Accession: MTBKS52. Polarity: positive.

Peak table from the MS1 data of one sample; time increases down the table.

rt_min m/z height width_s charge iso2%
6.43 879.087 1.1e1 5 - -
6.44 112.018 2.5e1 3 - -
6.44 130.012 2.2e1 20 - -
6.45 111.989 2.1e1 6 - -
6.46 419.076 5.6e1 4 - -
6.46 154.988 1.9e1 4 - -
6.47 141.966 5.1e1 12 - -
6.48 730.140 2.3e1 4 - -
6.48 182.976 1.5e1 3 - -
6.49 158.004 3.8e1 13 - -
6.49 729.150 5.0e1 4 - -
6.49 100.513 1.5e1 21 - -
6.51 186.956 3.9e1 4 - -
6.55 112.963 1.0e1 6 - -
6.56 139.988 1.4e1 8 - -
6.57 128.955 5.3e1 8 - -
6.57 117.937 1.1e1 4 - -
6.59 531.251 1.0e1 3 - -
6.60 158.002 3.2e1 4 - -
6.60 711.289 1.0e1 3 - -
6.61 159.965 1.6e1 13 - -
6.61 145.927 1.0e1 4 - -
6.62 114.976 1.3e1 5 - -
6.63 549.270 5.2e1 6 - -
6.63 186.957 3.5e1 4 - -
6.64 800.232 2.7e1 5 1 -
6.64 111.988 2.3e1 5 - -
6.64 169.979 1.7e1 10 - -
6.64 115.973 1.7e1 6 - -
6.65 111.527 1.2e1 7 - -
6.65 112.018 3.3e1 4 - -
6.65 711.302 1.0e1 4 - -
6.66 158.007 3.5e1 4 - -
6.67 113.967 6.0e1 6 - -
6.67 141.962 4.2e1 15 - -
6.68 158.003 4.0e1 5 - -
6.70 112.956 1.3e1 4 - -
6.71 186.960 3.9e1 4 - -
6.72 115.967 1.4e1 2 - -
6.74 154.995 1.5e1 5 - -
6.75 139.991 1.2e1 10 - -
6.75 145.931 1.1e1 5 - -
6.76 186.955 3.9e1 6 - -
6.76 821.177 2.2e1 6 - -
6.77 169.978 1.7e1 8 - -
6.79 331.064 1.0e1 7 - -
6.80 158.006 3.7e1 10 - -
6.80 839.244 1.2e1 4 - -
6.82 114.973 1.2e1 8 - -
6.84 130.012 2.5e1 12 - -
6.85 111.986 2.8e1 16 - -
6.87 186.960 3.8e1 9 - -
6.87 102.018 2.4e1 9 - -
6.87 115.972 2.0e1 4 - -
6.87 143.044 1.1e1 7 - -
6.88 130.970 6.1e1 45 - -
6.89 111.522 1.0e1 2 - -
6.91 415.142 1.2e1 3 - -
6.93 139.990 1.6e1 3 - -
6.94 169.975 2.1e1 6 - -
6.95 563.258 1.5e1 6 - -
6.96 115.969 1.8e1 20 - -
6.97 331.077 2.0e1 4 - -
6.98 110.022 2.5e1 21 - -
6.98 114.977 1.3e1 7 - -
6.98 563.237 1.1e1 6 - -
6.99 130.009 1.6e1 5 - -
7.00 171.992 1.3e1 12 - -
7.01 599.270 4.7e1 7 - -
7.01 497.112 3.6e1 4 1 -
7.01 158.003 3.3e1 17 - -
7.02 141.965 4.7e1 14 - -
7.03 128.955 5.8e1 22 - -
7.03 839.168 1.8e1 4 - -
7.04 156.966 1.0e1 4 - -
7.05 112.019 3.4e1 12 - -
7.08 549.094 1.7e1 6 - -
7.09 128.957 5.6e1 5 - -
7.09 154.990 1.8e1 10 - -
7.09 145.932 1.2e1 2 - -
7.09 130.012 2.1e1 10 - -
7.10 601.299 1.5e1 3 - -
7.10 102.018 1.4e1 7 - -
7.10 330.059 1.3e1 5 - -
7.12 712.163 3.0e1 2 - -
7.13 681.360 6.0e1 4 - -
7.13 167.142 2.0e1 7 - -
7.13 680.390 1.8e1 3 - -
7.13 693.314 1.3e1 7 - -
7.13 335.168 1.1e1 3 - -
7.15 177.127 3.3e1 6 - -
7.15 269.083 1.6e1 3 - -
7.15 764.242 1.3e1 4 - -
7.15 424.137 2.0e1 6 - -
7.15 150.134 1.0e1 5 - -
7.16 135.119 1.8e1 7 - -
7.16 107.089 1.0e1 5 - -
7.17 257.182 4.4e1 7 - -
7.17 497.110 2.9e1 7 - -
7.17 163.039 1.8e1 4 - -
7.18 712.322 5.6e1 3 - -
7.18 112.960 1.0e1 7 - -
7.19 360.258 5.2e1 7 - -
7.19 267.055 2.4e1 5 - -
7.20 681.372 5.9e1 4 - -
7.20 213.146 3.5e1 5 - -
7.20 384.137 2.3e1 8 - -
7.20 102.019 1.7e1 10 - -
7.20 661.244 4.2e1 3 - -
7.20 307.077 3.7e1 9 - -
7.20 505.329 2.6e1 4 - -
7.20 223.128 1.1e1 3 - -
7.25 111.524 1.5e1 5 - -
7.27 112.022 2.7e1 9 - -
7.27 115.970 1.7e1 3 - -
7.27 182.968 1.5e1 4 - -
7.28 331.067 2.0e1 5 - -
7.28 130.010 1.6e1 6 - -
7.28 145.931 1.0e1 9 - -
7.30 128.955 5.1e1 30 - -
7.31 186.959 4.1e1 4 - -
7.31 110.022 2.8e1 19 - -
7.31 154.990 1.7e1 5 - -
7.32 145.938 1.3e1 8 - -
7.35 159.970 1.4e1 3 - -
7.36 130.970 6.1e1 17 - -
7.36 184.986 1.9e1 2 - -
7.36 100.515 1.5e1 15 - -
7.36 467.254 1.3e1 5 - -
7.37 169.981 1.4e1 4 - -
7.37 117.956 1.2e1 3 - -
7.37 141.961 3.7e1 8 - -
7.38 396.204 1.9e1 6 - -
7.38 241.885 1.3e1 4 - -
7.39 139.984 1.2e1 4 - -
7.40 130.009 2.0e1 11 - -
7.42 159.965 1.4e1 3 - -
7.42 143.040 1.3e1 7 - -
7.42 241.879 1.0e1 4 - -
7.43 128.957 5.2e1 8 - -
7.43 171.996 1.4e1 5 - -
7.45 112.967 1.8e1 3 - -
7.47 113.970 4.8e1 6 - -
7.47 141.962 3.9e1 10 - -
7.48 130.969 5.5e1 3 - -
7.48 110.020 2.2e1 10 - -
7.48 169.974 1.3e1 3 - -
7.48 251.118 1.3e1 3 - -
7.49 165.128 5.4e1 8 - -
7.49 154.986 1.4e1 5 - -
7.50 323.069 2.9e1 4 - -
7.50 115.970 1.9e1 6 - -
7.51 158.002 3.2e1 7 - -
7.52 111.987 2.3e1 8 - -
7.53 525.103 1.5e1 4 - -
7.53 102.020 1.3e1 4 - -
7.53 112.966 1.0e1 2 - -
7.54 719.348 6.0e1 3 - -
7.54 369.190 4.2e1 4 - -
7.54 615.251 2.6e1 6 - -
7.54 325.089 1.3e1 6 - -
7.54 251.065 1.0e1 3 - -
7.55 612.253 6.5e1 6 - -
7.55 213.147 6.4e1 7 - -
7.55 387.152 6.3e1 5 - -
7.55 613.262 4.8e1 5 - -
7.55 507.338 4.5e1 7 - -
7.55 481.289 4.3e1 5 - -
7.55 1098.457 1.6e1 3 - -
7.55 123.124 1.3e1 7 - -
7.56 683.428 6.2e1 5 1 -
7.56 159.119 5.0e1 9 - -
7.56 718.356 4.9e1 3 - -
7.56 165.132 4.8e1 5 - -
7.56 267.056 3.0e1 6 - -
7.56 301.245 3.0e1 7 - -
7.56 712.350 2.4e1 4 - -
7.56 521.273 1.9e1 6 - -
7.57 177.125 5.2e1 10 1 -
7.57 147.117 4.8e1 6 - -
7.57 851.475 2.3e1 3 - -
7.57 151.112 1.9e1 4 - -
7.57 614.253 1.4e1 4 - -
7.58 607.416 1.0e1 4 - -
7.59 362.277 5.1e1 8 - -
7.61 143.966 1.1e1 3 - -
7.62 387.147 6.5e1 4 - -
7.62 712.337 2.5e1 4 - -
7.62 467.251 1.2e1 2 - -
7.63 625.424 1.6e1 2 - -
7.63 125.103 1.3e1 3 - -
7.64 683.418 5.4e1 4 - -
7.64 389.143 2.7e1 9 - -
7.64 721.363 2.0e1 4 - -
7.64 171.990 1.3e1 4 - -
7.64 135.118 4.8e1 11 - -
7.64 167.142 3.8e1 8 - -
7.64 369.187 3.2e1 4 - -
7.64 603.269 2.9e1 4 - -
7.64 165.129 2.4e1 4 - -
7.64 107.087 1.5e1 4 - -
7.64 711.345 1.3e1 4 - -
7.65 569.328 5.6e1 3 1 -
7.65 133.105 5.3e1 9 - -
7.65 135.123 4.7e1 9 - -
7.65 480.198 4.1e1 6 - -
7.65 107.093 2.5e1 3 - -
7.65 211.128 1.0e1 4 - -
7.66 137.135 3.4e1 8 - -
7.66 121.105 2.5e1 7 - -
7.66 497.181 1.0e1 3 - -
7.67 119.089 4.3e1 8 - -
7.67 115.972 1.4e1 5 - -
7.67 145.935 1.2e1 7 - -
7.67 112.966 1.0e1 5 - -
7.68 496.190 2.0e1 5 - -
7.69 536.131 1.3e1 3 - -
7.69 100.512 1.1e1 17 - -
7.70 141.968 2.6e1 6 - -
7.70 105.074 2.1e1 8 - -
7.72 453.258 5.7e1 4 - -
7.72 267.118 3.8e1 4 - -
7.72 158.005 2.6e1 13 - -
7.73 237.142 4.5e1 4 - -
7.73 749.238 2.5e1 3 - -
7.73 752.255 1.9e1 4 - -
7.73 251.062 1.0e1 2 - -
7.74 485.215 5.8e1 7 - -
7.74 273.071 3.8e1 7 1 -
7.74 141.962 3.4e1 4 - -
7.74 487.203 3.0e1 5 - -
7.74 454.255 2.4e1 7 - -
7.75 452.196 2.3e1 4 - -
7.75 536.115 1.6e1 4 - -
7.75 109.107 1.2e1 12 - -
7.77 128.953 4.5e1 8 - -
7.79 156.973 1.3e1 4 - -
7.80 130.970 5.8e1 17 - -
7.81 130.969 6.1e1 9 - -
7.81 112.968 1.9e1 6 - -
7.81 159.965 1.3e1 4 - -
7.81 156.966 1.2e1 6 - -
7.82 158.002 3.2e1 3 - -
7.82 169.972 1.5e1 6 - -
7.85 111.524 1.2e1 7 - -
7.86 141.963 4.2e1 5 - -
7.88 257.219 5.9e1 5 - -
7.88 602.315 4.7e1 4 1 -
7.88 159.961 1.0e1 5 - -
7.89 679.222 2.6e1 3 - -
7.89 139.992 1.5e1 3 - -
7.89 685.224 1.0e1 3 - -
7.90 283.233 4.3e1 5 - -
7.90 111.988 2.5e1 9 - -
7.90 738.115 1.1e1 4 - -
7.91 302.248 2.9e1 3 - -
7.91 513.243 2.8e1 5 1 -
7.91 487.238 2.2e1 3 - -
7.91 299.230 3.2e1 4 - -
7.91 620.186 1.1e1 4 - -
7.92 684.206 2.1e1 4 - -
7.92 565.270 1.3e1 3 - -
7.92 241.874 1.2e1 4 - -
7.93 617.174 1.2e1 7 - -
7.95 128.955 5.5e1 15 - -
7.95 602.295 4.4e1 5 - -
7.95 130.010 1.4e1 3 - -
7.95 241.877 1.0e1 6 - -
7.97 679.211 3.0e1 3 - -
7.97 139.988 1.6e1 5 - -
7.97 156.970 1.5e1 3 - -
7.97 257.223 5.7e1 5 - -
7.97 505.252 3.8e1 4 - -
7.97 682.219 2.3e1 10 - -
7.98 609.256 2.1e1 5 - -
7.98 569.286 1.4e1 5 - -
7.98 284.232 1.4e1 3 - -
7.99 532.265 2.9e1 7 - -
8.00 551.276 3.6e1 7 - -
8.00 154.992 2.2e1 5 - -
8.00 139.993 1.1e1 6 - -
8.01 141.965 3.6e1 5 - -
8.01 485.265 2.2e1 4 - -
8.02 605.231 1.2e1 3 - -
8.02 529.246 1.7e1 4 - -
8.02 143.041 1.2e1 8 - -
8.03 636.185 2.5e1 7 - -
8.04 130.012 2.0e1 12 - -
8.04 171.994 1.6e1 3 - -
8.08 186.956 5.2e1 25 - -
8.08 115.970 1.7e1 5 - -
8.12 115.966 1.6e1 8 - -
8.13 169.978 1.7e1 8 - -
8.13 112.968 1.5e1 5 - -
8.13 114.974 1.0e1 7 - -
8.14 110.022 3.2e1 18 - -
8.14 156.976 1.0e1 4 - -
8.15 112.961 1.0e1 4 - -
8.16 143.961 1.1e1 3 - -
8.19 100.513 2.1e1 12 - -
8.20 141.964 4.7e1 4 - -
8.21 158.007 4.4e1 11 - -
8.24 130.015 1.9e1 3 - -
8.26 158.003 3.6e1 11 - -
8.26 250.169 2.4e1 8 - -
8.27 141.965 4.3e1 3 - -
8.28 128.955 5.8e1 24 - -
8.28 241.880 1.1e1 4 - -
8.29 186.957 5.1e1 9 - -
8.30 130.967 4.8e1 5 - -
8.31 228.190 6.2e1 7 - -
8.34 130.010 1.9e1 7 - -
8.35 139.989 1.7e1 9 - -
8.35 110.024 2.0e1 5 - -
8.37 171.994 1.5e1 10 - -
8.39 228.193 3.7e1 2 - -
8.40 115.972 1.7e1 5 - -
8.40 102.014 1.2e1 6 - -
8.41 100.513 1.8e1 18 - -
8.41 547.258 1.5e1 4 - -
8.41 130.970 6.4e1 71 - -
8.41 141.963 4.9e1 14 - -
8.43 184.982 1.5e1 4 - -
8.45 111.988 1.9e1 12 - -
8.46 115.968 2.0e1 10 - -
8.47 293.199 1.4e1 5 - -
8.51 291.185 1.0e1 4 - -
8.52 497.286 1.5e1 4 - -
8.52 128.953 4.1e1 7 - -
8.52 117.963 1.2e1 3 - -
8.52 111.523 1.2e1 9 - -
8.53 110.022 2.3e1 13 - -
8.53 223.060 1.4e1 5 - -
8.54 241.875 1.3e1 6 - -
8.55 145.930 2.2e1 5 - -
8.56 158.005 3.5e1 6 - -
8.57 143.963 1.3e1 8 - -
8.57 102.021 1.3e1 3 - -
8.57 432.216 1.1e1 6 - -
8.58 141.966 4.4e1 7 - -
8.61 130.013 2.0e1 8 - -
8.62 186.956 4.4e1 15 - -
8.62 158.008 3.0e1 3 - -
8.63 171.995 1.5e1 4 - -
8.63 156.967 1.1e1 7 - -
8.65 184.983 1.0e1 5 - -
8.67 158.003 3.4e1 4 - -
8.68 128.955 5.4e1 13 - -
8.68 114.972 1.2e1 5 - -
8.69 265.093 3.3e1 9 - -
8.70 141.962 5.3e1 9 - -
8.71 145.931 1.1e1 7 - -
8.71 113.064 1.0e1 6 - -
8.72 143.960 1.4e1 4 - -
8.73 449.239 1.4e1 5 - -
8.74 111.521 1.4e1 4 - -
8.74 115.972 1.7e1 5 - -
8.75 154.991 2.3e1 4 - -
8.75 100.510 1.6e1 4 - -
8.76 111.525 1.4e1 3 - -
8.77 158.002 4.1e1 10 - -
8.77 130.012 2.0e1 7 - -
8.77 115.968 2.0e1 4 - -
8.77 156.971 1.1e1 4 - -
8.80 274.265 1.1e1 4 - -
8.83 143.043 1.1e1 6 - -
8.85 141.963 4.7e1 36 - -
8.85 102.019 1.0e1 6 - -
8.87 154.988 2.3e1 7 - -
8.87 100.513 1.9e1 7 - -
8.87 111.526 1.5e1 14 - -
8.88 139.992 2.0e1 6 - -
8.88 169.979 1.5e1 7 - -
8.88 184.981 1.3e1 7 - -
8.88 112.523 1.0e1 3 - -
8.89 115.970 2.0e1 10 - -
8.89 182.973 2.0e1 5 - -
8.91 158.006 3.2e1 5 - -
8.92 159.968 1.5e1 3 - -
8.93 275.189 2.7e1 7 - -
8.93 143.965 1.8e1 6 - -
8.93 130.013 1.8e1 10 - -
8.93 241.881 1.5e1 5 - -
8.94 186.954 5.1e1 10 - -
8.96 110.023 2.9e1 20 - -
8.96 111.985 2.2e1 5 - -
8.98 139.988 2.0e1 8 - -
8.98 467.253 1.7e1 3 - -
8.98 113.023 1.2e1 4 - -
9.01 295.215 1.2e1 4 - -
9.01 158.001 3.3e1 8 - -
9.05 115.966 1.7e1 6 - -
9.05 101.077 1.3e1 3 - -
9.05 159.967 1.1e1 6 - -
9.06 488.232 3.4e1 8 - -
9.06 827.207 1.4e1 2 - -
9.06 127.044 1.4e1 3 - -
9.06 792.336 1.2e1 4 - -
9.06 486.074 5.4e1 6 - -
9.06 489.068 2.0e1 4 - -
